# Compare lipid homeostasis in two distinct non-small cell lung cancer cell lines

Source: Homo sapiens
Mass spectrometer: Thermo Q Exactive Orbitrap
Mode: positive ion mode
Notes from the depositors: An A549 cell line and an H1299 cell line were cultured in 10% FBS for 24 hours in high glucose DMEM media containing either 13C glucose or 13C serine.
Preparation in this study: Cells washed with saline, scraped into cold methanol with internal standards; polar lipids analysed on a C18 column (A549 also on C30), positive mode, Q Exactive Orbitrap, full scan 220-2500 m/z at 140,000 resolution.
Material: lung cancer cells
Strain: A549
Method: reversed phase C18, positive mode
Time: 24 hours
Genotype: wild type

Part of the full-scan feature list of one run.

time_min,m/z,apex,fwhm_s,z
13.53,771.6005,3.8e5,3,-
13.53,605.4739,2.8e5,12,-
13.53,840.5717,2.4e5,31,-
13.54,756.5901,2.1e6,16,-
13.54,851.6383,1.8e6,7,1
13.54,851.7188,1.8e6,7,1
13.54,600.5195,1.6e6,16,-
13.54,855.6529,5.0e5,8,-
13.54,836.1674,4.9e5,7,1
13.54,826.6615,3.3e5,7,-
13.54,516.2080,2.4e5,268,-
13.56,917.6690,2.4e6,9,1
13.56,833.7508,1.3e6,7,1
13.56,920.6420,1.0e6,9,1
13.56,871.6777,9.4e5,7,1
13.56,778.5732,7.7e5,16,-
13.56,870.6721,7.1e5,7,-
13.56,899.6434,6.9e5,8,1
13.56,869.6683,5.9e5,10,-
13.56,872.7304,4.1e5,6,-
13.56,426.3183,4.1e5,10,-
13.56,999.6713,3.9e5,7,1
13.56,761.6092,3.7e5,6,-
13.56,1177.7838,3.6e5,4,1
13.56,858.6548,3.5e5,6,1
13.56,923.6932,3.2e5,8,-
13.56,875.6928,2.7e5,7,-
13.56,925.6970,2.7e5,4,-
13.56,927.7028,2.6e5,7,-
13.56,888.6449,2.4e5,15,-
13.56,1056.9642,2.3e5,7,-
13.57,893.6237,3.4e6,9,1
13.57,802.5718,2.3e6,7,1
13.57,802.6839,1.2e6,10,1
13.57,866.6619,7.4e5,11,-
13.57,698.2538,6.6e5,5,1
13.57,796.6585,5.7e5,8,-
13.57,903.6559,5.3e5,8,1
13.57,634.6129,4.0e5,5,-
13.57,827.6638,3.6e5,7,-
13.57,907.6692,2.9e5,9,-
13.57,744.6716,2.9e5,43,-
13.57,841.7726,2.6e5,5,-
13.59,812.6157,4.5e5,10,-
13.59,951.5811,4.2e5,10,1
13.59,809.6961,2.5e5,4,-
13.59,978.6030,2.3e5,9,-
13.60,790.6298,1.3e6,9,-
13.60,793.6395,1.2e6,9,1
13.60,868.6674,5.8e5,11,-
13.60,824.5527,5.1e5,7,-
13.60,261.0877,4.2e5,271,-
13.60,799.6664,3.7e5,7,-
13.62,702.6219,2.0e6,282,-
13.62,369.3510,1.7e6,26,-
13.62,939.8486,1.2e6,7,1
13.62,822.6345,1.1e6,8,1
13.62,805.6828,7.8e5,8,1
13.62,870.6312,3.2e5,16,-
13.62,856.7358,3.1e5,22,1
13.62,844.6154,2.8e5,6,-
13.62,961.8307,2.3e5,4,-
13.64,316.2833,1.7e6,7,1
13.64,848.6554,1.1e6,12,-
13.64,601.5230,8.2e5,18,-
13.64,328.3234,5.9e5,7,-
13.64,322.3034,5.4e5,5,-
13.64,607.6099,5.0e5,5,1
13.64,595.5698,4.2e5,5,1
13.64,598.5197,3.6e5,4,-
13.64,598.5803,3.5e5,5,-
13.64,611.6241,3.4e5,5,-
13.64,323.3068,3.3e5,4,-
13.66,604.5392,1.1e6,6,-
13.66,606.5458,1.1e6,7,1
13.66,602.5322,1.1e6,5,-
13.66,564.5468,1.1e6,6,1
13.66,313.2731,1.0e6,8,1
13.66,594.5056,1.0e6,6,1
13.66,566.5526,9.3e5,5,1
13.66,562.5400,8.5e5,6,-
13.66,326.3169,8.5e5,5,1
13.66,605.5442,8.0e5,8,-
13.66,614.5727,7.5e5,6,1
13.66,568.5597,7.4e5,6,1
13.66,603.5350,7.3e5,8,-
13.66,324.3101,7.3e5,6,-
13.66,612.5661,7.2e5,7,1
13.66,574.5799,6.8e5,6,1
13.66,610.5591,6.8e5,5,-
13.66,599.5837,6.6e5,6,1
13.66,616.5796,6.3e5,5,1
13.66,589.5501,6.3e5,5,1
13.66,799.5924,6.2e5,11,-
13.66,572.5734,6.2e5,6,1
13.66,570.5663,6.2e5,6,-
13.66,563.5433,6.1e5,6,-
13.66,601.5903,6.1e5,7,1
13.66,586.5401,6.1e5,6,-
13.66,560.5331,5.5e5,6,-
13.66,597.5772,5.4e5,6,-
13.66,603.5966,4.7e5,5,1
13.66,576.5873,4.5e5,5,-
13.66,611.5624,4.5e5,5,-
13.66,609.6170,4.4e5,6,-
13.66,571.5700,4.3e5,5,-
13.66,561.5368,4.1e5,6,-
13.66,578.5939,3.4e5,5,-
13.66,599.5231,3.1e5,4,-
13.66,802.6650,3.1e5,8,-
13.66,325.3116,3.0e5,25,-
13.66,558.5265,2.9e5,5,-
13.66,330.3302,2.7e5,6,-
13.66,606.6050,2.3e5,5,-
13.67,551.5028,2.9e6,7,1
13.67,591.4953,2.1e6,6,1
13.67,777.6106,1.8e6,9,1
13.67,806.6062,1.5e6,9,1
13.67,554.5129,8.6e5,6,1
13.67,828.5897,5.3e5,8,1
13.67,811.6238,4.8e5,7,-
13.67,1368.3838,3.4e5,4,1
13.67,821.5757,2.6e5,5,-
13.67,802.6033,2.6e5,8,-
13.69,809.6167,4.1e5,6,-
13.69,785.6401,2.9e5,5,-
13.70,774.6003,3.4e6,9,1
13.70,796.5819,1.3e6,9,1
13.70,808.6629,3.6e5,3,-
13.72,1101.8121,2.3e6,20,2
13.72,649.6602,1.4e6,7,1
13.72,686.6273,1.1e6,296,-
13.72,846.6282,7.5e5,8,1
13.72,744.5900,7.0e5,9,1
13.72,419.3149,5.8e5,301,-
13.72,1104.3063,5.7e5,22,2
13.72,781.6253,5.2e5,8,-
13.72,818.5619,4.3e5,9,-
13.72,786.6405,3.3e5,8,-
13.72,788.5472,3.1e5,34,-
13.72,964.9099,2.8e5,46,-
13.73,812.3547,3.5e6,6,1
13.73,824.6490,2.2e6,7,1
13.73,665.6549,6.4e5,257,1
13.73,813.5458,4.8e5,72,1
13.73,708.3717,4.5e5,5,-
13.73,667.6190,4.3e5,27,-
13.73,365.3021,4.0e5,261,-
13.73,340.0039,3.3e5,4,-
13.73,881.5182,3.2e5,9,1
13.73,351.3615,3.1e5,5,-
13.73,803.6652,2.9e5,6,1
13.73,916.5563,2.6e5,7,-
13.73,359.3148,2.4e5,246,-
13.73,355.0692,2.3e5,9,-
13.75,845.6536,6.7e5,6,-
13.75,849.6609,5.5e5,13,-
13.75,391.2836,4.0e5,300,-
13.75,922.5141,3.5e5,5,-
13.75,753.4250,3.5e5,6,-
13.75,788.3101,3.1e5,5,-
13.75,303.2165,3.1e5,250,-
13.75,847.6643,2.5e5,7,-
13.76,841.6399,1.6e6,8,1
13.76,239.1057,8.2e5,307,-
13.76,800.6539,7.8e5,19,-
13.76,852.6780,5.3e5,9,-
13.76,870.7048,4.5e5,24,1
13.76,921.5145,3.7e5,8,-
13.76,1203.3369,3.3e5,10,1
13.76,304.2994,3.3e5,277,-
13.76,823.7568,3.2e5,13,-
13.76,1325.3671,2.7e5,57,-
13.76,785.5767,2.6e5,39,-
13.76,810.5957,2.6e5,4,-
13.77,850.7760,2.6e6,30,1
13.77,838.6291,2.1e6,8,1
13.77,827.6839,1.5e6,11,-
13.77,830.6949,1.5e6,9,-
13.77,861.6794,1.1e6,9,1
13.77,840.6405,1.0e6,9,-
13.77,1100.3114,6.7e5,19,2
13.77,349.2368,4.2e5,314,-
13.77,935.7291,2.5e5,19,-
13.79,839.7004,3.0e6,8,1
13.79,691.6105,1.8e6,7,1
13.79,601.4859,1.2e6,78,-
13.79,1103.8100,9.4e5,23,-
13.79,686.6557,9.1e5,6,1
13.79,548.5035,6.8e5,6,-
13.79,803.6285,5.8e5,10,1
13.79,579.5816,4.0e5,5,-
13.79,433.2979,3.2e5,186,-
13.79,678.6401,3.1e5,3,-
13.79,399.3463,2.4e5,151,-
13.80,826.6805,1.2e6,15,-
13.80,869.7010,7.9e5,24,-
13.80,728.6777,5.7e5,8,1
13.80,553.4589,3.7e5,6,-
13.82,869.6265,3.8e5,5,-
13.82,322.3033,3.2e5,7,-
13.82,1105.3007,2.6e5,20,-
13.82,323.3068,2.4e5,5,-
13.83,615.5657,2.7e6,7,1
13.83,342.2990,1.9e6,7,1
13.83,632.5615,1.5e6,8,1
13.83,625.5995,1.4e6,7,1
13.83,623.5924,1.2e6,7,-
13.83,626.5411,1.2e6,7,-
13.83,621.5852,9.7e5,7,-
13.83,316.2834,9.6e5,7,1
13.83,624.5954,8.8e5,7,-
13.83,586.5492,7.0e5,7,-
13.83,624.5350,6.3e5,6,-
13.83,594.5762,5.3e5,9,-
13.83,324.3101,4.9e5,7,-
13.83,619.5790,4.8e5,7,-
13.83,807.6432,2.8e5,8,-
13.83,806.6388,2.5e5,10,-
13.83,598.5391,2.5e5,4,-
13.83,641.5941,2.4e5,5,-
13.83,813.7630,2.3e5,4,-
13.85,620.5213,3.3e6,7,1
13.85,617.5113,2.9e6,7,1
13.85,612.5560,2.3e6,6,1
13.85,580.5287,2.1e6,8,1
13.85,628.5487,2.0e6,8,1
13.85,793.6974,1.4e6,8,1
13.85,590.5626,1.1e6,7,1
13.85,588.5557,1.1e6,8,1
13.85,627.5456,1.1e6,6,-
13.85,801.7242,9.8e5,6,1
13.85,339.2889,9.7e5,8,1
13.85,797.7094,8.7e5,8,1
13.85,592.5692,8.3e5,9,1
13.85,622.5882,8.0e5,7,-
13.85,629.6109,7.1e5,8,1
13.85,587.5524,7.1e5,7,-
13.85,625.5384,6.2e5,8,-
13.85,623.5314,6.1e5,6,-
13.85,620.5815,5.6e5,6,-
13.85,805.7376,4.9e5,7,-
13.85,636.5750,4.3e5,7,-
13.85,585.5454,4.2e5,6,-
13.85,893.6724,3.7e5,10,-
13.85,640.5904,3.4e5,13,-
13.85,636.4959,3.0e5,6,-
13.85,965.8642,2.9e5,10,1
13.85,807.7443,2.9e5,5,-
13.85,361.2734,2.7e5,4,-
13.85,521.5290,2.7e5,12,-
13.85,1323.8691,2.6e5,58,-
13.85,623.5013,2.5e5,4,-
13.85,642.5990,2.4e5,7,-
13.85,878.7881,2.3e5,10,-
13.86,577.5187,2.3e6,8,1
13.86,800.6179,1.7e6,11,1
13.86,628.6051,8.8e5,7,-
13.86,890.7914,6.0e5,27,1
13.86,618.5752,5.2e5,6,-
13.86,646.6141,4.4e5,5,-
13.86,632.6171,3.8e5,6,-
13.86,631.6180,3.7e5,7,-
13.86,584.5428,3.3e5,6,-
13.86,899.7030,3.2e5,9,-
13.86,872.6447,3.0e5,4,-
13.86,809.7489,2.8e5,8,-
13.86,633.6223,2.8e5,5,1
13.86,595.5285,2.7e5,3,-
13.86,633.4849,2.4e5,6,-
13.86,635.6324,2.4e5,4,-
13.88,822.6009,5.7e5,12,1
13.88,668.5947,5.6e5,5,1
13.88,815.5542,4.2e5,40,-
13.88,672.6084,3.0e5,5,-
13.88,898.6980,2.4e5,8,-
13.89,853.6781,3.3e6,9,1
13.89,841.7270,2.6e6,38,1
13.89,864.6461,7.8e5,10,1
13.89,868.6592,5.4e5,10,-
13.89,911.6364,4.3e5,7,1
13.89,1324.3682,2.8e5,72,-
13.91,842.6648,2.5e6,10,1
13.91,845.6735,1.9e6,10,1
13.91,809.7112,1.4e6,8,1
13.91,785.6155,1.1e6,6,1
13.91,804.5880,6.5e5,7,1
13.91,869.6623,5.6e5,10,1
13.91,881.6242,4.3e5,8,1
13.91,847.7153,4.3e5,7,-
13.91,843.7018,3.8e5,4,-
13.91,897.6409,3.4e5,9,-
13.91,549.4874,2.6e5,31,-
13.91,262.9812,2.4e5,270,-
13.92,782.6054,2.1e6,7,1
13.92,805.6986,1.9e6,8,1
13.92,813.7250,9.7e5,7,1
13.92,895.6402,6.4e5,7,-
13.92,867.6555,6.0e5,13,-
13.92,919.6845,5.5e5,9,1
13.92,841.6946,5.4e5,5,-
13.92,905.6697,4.5e5,7,1
13.92,789.6242,4.2e5,7,-
13.92,807.6010,4.0e5,7,-
13.92,845.7079,3.4e5,7,-
13.92,809.6056,2.3e5,5,-
13.93,846.5940,4.2e5,6,1
13.93,879.6948,2.2e5,10,-
13.95,824.6156,1.4e6,7,1
13.95,806.6049,3.7e5,7,-
13.95,829.6336,2.6e5,8,-
13.96,826.7359,2.1e6,7,1
13.96,824.7288,2.0e6,7,-
13.96,825.7320,1.9e6,10,-
13.96,830.7491,1.3e6,6,1
13.96,855.6883,9.3e5,12,-
13.96,844.7422,8.4e5,10,1
13.96,866.6518,8.1e5,11,-
13.96,834.7599,6.1e5,7,1
13.96,654.6494,4.1e5,5,-
13.96,852.7714,3.8e5,7,-
13.96,660.6678,3.5e5,8,-
13.96,413.2657,3.4e5,269,-
13.96,606.6268,3.2e5,23,-
13.96,430.8877,2.8e5,270,-
13.96,656.6560,2.5e5,6,-
13.98,834.7101,3.2e6,10,1
13.98,648.6286,2.9e6,6,1
13.98,866.7271,2.3e6,7,1
13.98,864.7204,2.1e6,7,1
13.98,849.6863,1.9e6,13,-
13.98,870.7400,1.7e6,7,1
13.98,838.7256,1.5e6,7,1
13.98,650.6355,1.0e6,5,1
13.98,843.7364,9.5e5,15,-
13.98,846.7516,8.4e5,7,1
13.98,874.7499,6.8e5,5,1
13.98,666.6368,6.5e5,6,1
13.98,652.6425,5.9e5,5,1
13.98,794.6060,4.2e5,6,1
13.98,872.6693,3.4e5,5,-
13.98,919.8818,3.0e5,4,-
13.98,658.6621,3.0e5,5,-
13.98,914.6548,2.6e5,10,1
13.98,620.5977,2.5e5,6,-
13.98,840.7829,2.2e5,7,-
13.99,908.6366,4.3e5,7,1
14.01,961.8301,2.6e5,5,-
14.02,939.8489,1.4e6,8,1
14.02,638.5717,1.1e6,8,1
14.02,605.6233,5.4e5,28,-
14.04,646.5372,1.5e6,8,1
14.04,641.5810,1.3e6,9,1
14.04,850.6325,8.8e5,7,1
14.04,853.6419,3.3e5,6,-
14.04,872.6125,3.2e5,8,1
14.05,661.3923,2.0e6,8,1
14.05,643.5272,1.4e6,8,1
14.05,768.4692,1.2e6,7,1
14.05,773.4246,8.9e5,8,1
14.05,606.5447,6.5e5,11,1
14.05,876.6934,3.4e5,19,-
14.05,854.6448,2.9e5,7,1
14.05,882.7096,2.4e5,19,1
14.07,603.5346,1.1e6,8,1
14.08,667.5276,6.4e5,7,1
14.08,662.5714,6.3e5,5,1
14.08,873.6958,5.3e5,17,1
14.08,872.6921,4.5e5,16,-
14.08,670.5374,3.7e5,6,1
14.10,894.6819,3.1e5,14,-
14.11,868.6790,5.9e5,16,-
14.11,895.6841,5.1e5,10,1
14.12,892.6782,3.9e5,12,-
14.12,565.5190,3.6e5,23,1
14.12,899.7022,3.2e5,11,1
14.12,789.6147,2.9e5,18,-
14.14,763.4694,6.7e5,6,1
14.14,870.6883,3.3e5,15,-
14.17,780.5886,9.3e5,9,1
14.17,761.6169,4.7e5,11,1
14.17,875.7034,4.1e5,16,-
14.17,763.6256,4.0e5,9,1
14.18,758.6061,2.9e6,8,1
14.18,871.6887,5.6e5,16,-
14.18,641.4785,5.4e5,63,1
14.18,829.7252,4.9e5,11,1
14.18,802.5692,3.2e5,9,1
14.18,646.6142,3.0e5,6,-
14.18,658.6015,2.7e5,103,-
14.18,877.7077,2.3e5,14,1
14.20,739.4126,8.2e5,6,1
14.20,602.4883,5.6e5,117,-
14.20,744.3679,3.4e5,6,-
14.21,732.6478,3.2e5,8,1
14.23,615.5798,1.5e6,7,1
14.23,776.6508,3.7e5,8,-
14.23,920.8582,2.5e5,17,1
14.24,804.7199,9.7e5,5,1
14.24,808.7366,8.1e5,8,1
